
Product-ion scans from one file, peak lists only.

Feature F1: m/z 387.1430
92.0248 65
93.0327 45
120.0205 46
161.0601 69
187.0387 66
187.0753 122
201.0902 147
213.0546 45
217.1225 37
229.0862 258
237.0534 87
243.1013 130
268.0730 124
277.1224 62
281.0818 183
289.0905 36
290.0947 30
305.1180 353
307.0966 210
321.1111 56
322.1201 40
337.1430 999
